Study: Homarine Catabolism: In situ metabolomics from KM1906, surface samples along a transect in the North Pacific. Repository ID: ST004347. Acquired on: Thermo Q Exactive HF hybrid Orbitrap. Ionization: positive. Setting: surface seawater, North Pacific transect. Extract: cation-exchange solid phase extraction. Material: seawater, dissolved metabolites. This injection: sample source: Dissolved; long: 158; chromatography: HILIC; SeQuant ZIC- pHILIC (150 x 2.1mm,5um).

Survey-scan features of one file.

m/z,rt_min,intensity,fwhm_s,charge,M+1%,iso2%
220.926,11.66,1.5e4,9,-,-,-
131.163,11.67,1.7e4,183,-,-,-
411.057,11.69,1.7e4,28,-,-,-
356.990,11.70,1.6e4,5,-,-,-
343.154,11.70,1.6e4,21,-,-,-
338.870,11.72,4.1e4,47,-,-,-
400.845,11.72,1.6e4,10,-,-,-
398.913,11.72,1.5e4,9,-,-,-
88.022,11.73,1.6e4,28,-,-,-
183.040,11.73,1.5e4,13,-,-,-
164.982,11.73,1.5e4,9,-,-,-
105.043,11.75,6.7e4,170,-,-,-
552.872,11.75,2.9e4,35,-,-,-
191.074,11.76,2.8e4,13,-,-,-
366.109,11.78,2.6e4,32,-,-,-
159.996,11.78,1.7e4,13,-,-,-
60.058,11.80,4.4e4,19,-,-,-
106.050,11.80,3.8e4,25,-,-,-
395.920,11.80,2.6e4,39,-,-,-
352.909,11.80,2.0e4,21,-,-,-
360.852,11.80,1.9e4,80,-,-,-
478.866,11.81,5.7e4,91,-,-,-
556.843,11.81,2.2e4,31,-,-,-
337.928,11.81,1.5e4,7,-,-,-
220.869,11.83,2.1e4,17,-,-,-
294.973,11.84,4.9e4,114,-,-,-
150.014,11.84,2.0e4,18,-,-,-
256.166,11.84,2.0e4,48,-,-,-
197.009,11.84,1.8e4,36,-,-,-
120.004,11.86,3.9e4,15,-,-,-
220.926,11.86,2.2e4,36,-,-,-
252.046,11.86,2.0e4,92,-,-,-
97.085,11.86,1.7e4,21,-,-,-
148.035,11.86,1.6e4,9,-,-,-
95.019,11.86,1.6e4,22,-,-,-
178.123,11.86,1.5e4,22,-,-,-
227.299,11.88,1.7e4,9,-,-,-
192.087,11.89,2.8e4,12,-,-,-
125.082,11.89,1.6e4,7,-,-,-
102.067,11.89,1.5e4,4,-,-,-
201.033,11.92,2.1e4,16,-,-,-
212.033,11.92,1.8e4,45,-,-,-
329.280,11.92,1.5e4,9,-,-,-
203.114,11.94,1.6e4,11,-,-,-
118.062,11.95,7.9e4,11,-,-,-
318.939,11.95,2.1e4,49,-,-,-
80.949,11.95,1.6e4,7,-,-,-
275.928,11.97,5.2e4,91,-,-,-
401.888,11.97,4.0e4,46,-,-,-
84.045,11.97,2.0e4,16,-,-,-
126.053,11.97,1.9e4,44,-,-,-
240.919,11.98,6.9e4,133,-,-,-
314.887,11.98,2.6e4,5,-,-,-
479.864,11.98,2.0e4,70,-,-,-
381.298,11.98,2.0e4,29,-,-,-
142.948,11.98,1.9e4,54,-,-,-
314.147,11.98,1.9e4,52,-,-,-
398.913,11.98,1.7e4,32,-,-,-
411.057,11.98,1.5e4,25,-,-,-
322.910,12.00,4.5e4,55,-,-,-
140.037,12.00,2.0e4,14,-,-,-
136.062,12.00,1.9e4,48,-,-,-
192.024,12.00,1.7e4,17,-,-,-
301.885,12.00,1.6e4,13,-,-,-
121.076,12.00,1.6e4,68,-,-,-
380.859,12.02,2.7e4,6,-,-,-
318.896,12.02,1.9e4,40,-,-,-
174.113,12.02,1.5e4,44,-,-,-
375.888,12.03,2.7e4,47,-,-,-
130.061,12.03,1.9e4,27,-,-,-
211.097,12.03,1.8e4,54,-,-,-
574.853,12.03,1.5e4,7,-,-,-
155.118,12.03,1.5e4,28,-,-,-
460.855,12.03,1.5e4,9,-,-,-
288.290,12.03,1.5e4,17,-,-,-
278.995,12.05,3.0e4,85,-,-,-
422.870,12.05,2.7e4,51,-,-,-
71.050,12.05,1.5e4,16,-,-,-
274.894,12.06,3.3e4,84,-,-,-
296.918,12.06,2.6e4,39,-,-,-
130.050,12.06,2.4e4,25,-,-,-
158.068,12.06,2.1e4,17,-,-,-
304.249,12.06,1.8e4,10,-,-,-
144.081,12.06,1.8e4,6,-,-,-
276.928,12.06,1.5e4,8,-,-,-
274.996,12.08,3.0e4,17,-,-,-
183.975,12.08,1.6e4,27,-,-,-
285.120,12.08,1.5e4,9,-,-,-
107.061,12.10,1.6e4,5,-,-,-
183.047,12.10,1.6e4,7,-,-,-
96.053,12.10,1.5e4,22,-,-,-
157.029,12.11,3.3e4,230,-,-,-
106.972,12.11,2.3e4,48,-,-,-
258.917,12.11,1.7e4,42,-,-,-
262.901,12.11,1.5e4,17,-,-,-
100.040,12.11,1.5e4,52,-,-,-
122.007,12.13,5.1e4,79,-,-,-
315.921,12.13,4.7e4,79,-,-,-
180.049,12.13,2.9e4,21,-,-,-
316.955,12.13,2.6e4,81,-,-,-
457.880,12.13,2.0e4,46,-,-,-
480.862,12.13,1.7e4,23,-,-,-
212.165,12.13,1.6e4,31,-,-,-
158.118,12.13,1.6e4,27,-,-,-
259.951,12.13,1.5e4,52,-,-,-
280.900,12.14,3.5e4,51,-,-,-
298.909,12.14,3.0e4,22,-,-,-
316.023,12.14,3.0e4,18,-,-,-
420.333,12.14,2.0e4,42,-,-,-
92.071,12.14,1.9e4,90,-,-,-
274.937,12.14,1.8e4,13,-,-,-
334.090,12.14,1.7e4,45,-,-,-
127.087,12.14,1.6e4,41,-,-,-
477.869,12.14,1.6e4,30,-,-,-
399.891,12.16,4.6e4,48,-,-,-
125.038,12.16,3.4e4,195,-,-,-
456.884,12.16,1.9e4,40,-,-,-
143.011,12.16,1.6e4,44,-,-,-
396.395,12.16,1.6e4,46,-,-,-
126.066,12.16,1.5e4,43,-,-,-
186.944,12.17,3.6e4,40,-,-,-
374.854,12.17,2.1e4,44,-,-,-
195.122,12.17,1.9e4,77,-,-,-
95.019,12.17,1.6e4,86,-,-,-
333.056,12.17,1.6e4,29,-,-,-
176.103,12.17,1.6e4,16,-,-,-
382.877,12.19,3.9e4,57,-,-,-
120.973,12.19,3.3e4,48,-,-,-
129.957,12.19,2.0e4,87,-,-,-
116.053,12.19,1.7e4,18,-,-,-
212.936,12.19,1.5e4,21,-,-,-
227.295,12.20,1.8e4,35,-,-,-
210.040,12.20,1.7e4,18,-,-,-
354.940,12.20,1.6e4,34,-,-,-
241.004,12.20,1.5e4,7,-,-,-
124.041,12.22,2.9e4,43,-,-,-
452.882,12.22,2.5e4,47,-,-,-
166.065,12.22,2.5e4,80,-,-,-
202.934,12.22,2.3e4,38,-,-,-
101.060,12.22,2.2e4,71,-,-,-
198.950,12.22,2.1e4,46,-,-,-
188.128,12.22,2.1e4,23,-,-,-
340.349,12.22,1.7e4,29,-,-,-
204.931,12.22,1.7e4,14,-,-,-
274.910,12.24,2.7e4,27,-,-,-
304.900,12.24,2.0e4,56,-,-,-
171.960,12.24,1.9e4,52,-,-,-
165.068,12.24,1.9e4,34,-,-,-
142.996,12.25,1.7e4,73,-,-,-
304.937,12.25,1.7e4,36,-,-,-
203.956,12.27,6.8e4,79,-,-,-
268.894,12.27,4.3e4,37,-,-,-
153.077,12.27,1.7e4,41,-,-,-
134.045,12.28,4.4e4,17,-,-,-
136.950,12.28,3.7e4,47,-,-,-
178.009,12.28,3.1e4,18,-,-,-
556.843,12.28,2.0e4,7,-,-,-
128.082,12.28,1.9e4,133,-,-,-
199.991,12.28,1.7e4,12,-,-,-
252.145,12.28,1.6e4,25,-,-,-
113.060,12.28,1.5e4,36,-,-,-
402.885,12.30,3.1e4,17,-,-,-
299.943,12.30,2.8e4,24,-,-,-
416.374,12.30,2.0e4,22,-,-,-
179.011,12.30,1.6e4,46,-,-,-
239.128,12.31,2.4e4,53,-,-,-
482.837,12.31,1.7e4,6,-,-,-
135.067,12.31,1.7e4,22,-,-,-
228.105,12.31,1.6e4,18,-,-,-
139.050,12.34,1.5e4,9,-,-,-
209.023,12.36,2.7e4,12,-,-,-
114.043,12.36,2.1e4,18,-,-,-
142.038,12.38,5.6e4,18,-,-,-
545.111,12.38,5.4e4,10,-,-,-
629.093,12.38,3.6e4,7,-,-,-
340.268,12.38,2.1e4,134,-,-,-
505.093,12.38,1.7e4,8,-,-,-
381.298,12.38,1.6e4,10,-,-,-
136.076,12.38,1.5e4,7,-,-,-
140.037,12.38,1.5e4,42,-,-,-
227.016,12.39,3.2e4,17,-,-,-
477.105,12.39,3.1e4,15,-,-,-
455.085,12.39,1.8e4,17,-,-,-
102.067,12.39,1.7e4,24,-,-,-
433.104,12.41,5.7e4,15,-,-,-
459.095,12.41,2.3e4,12,-,-,-
207.018,12.41,1.6e4,31,-,-,-
172.097,12.42,1.5e4,20,-,-,-
398.125,12.44,3.5e4,18,-,-,-
815.286,12.44,2.9e4,7,-,-,-
495.116,12.44,2.4e4,19,-,-,-
89.042,12.44,2.2e4,18,-,-,-
60.058,12.45,4.1e4,102,-,-,-
460.125,12.45,3.0e4,16,-,-,-
462.124,12.45,2.8e4,20,-,-,-
238.108,12.45,2.7e4,11,-,-,-
565.199,12.45,1.6e4,7,-,-,-
400.222,12.47,5.4e4,14,-,-,-
337.154,12.47,4.0e4,14,-,-,-
730.300,12.47,4.0e4,10,-,-,-
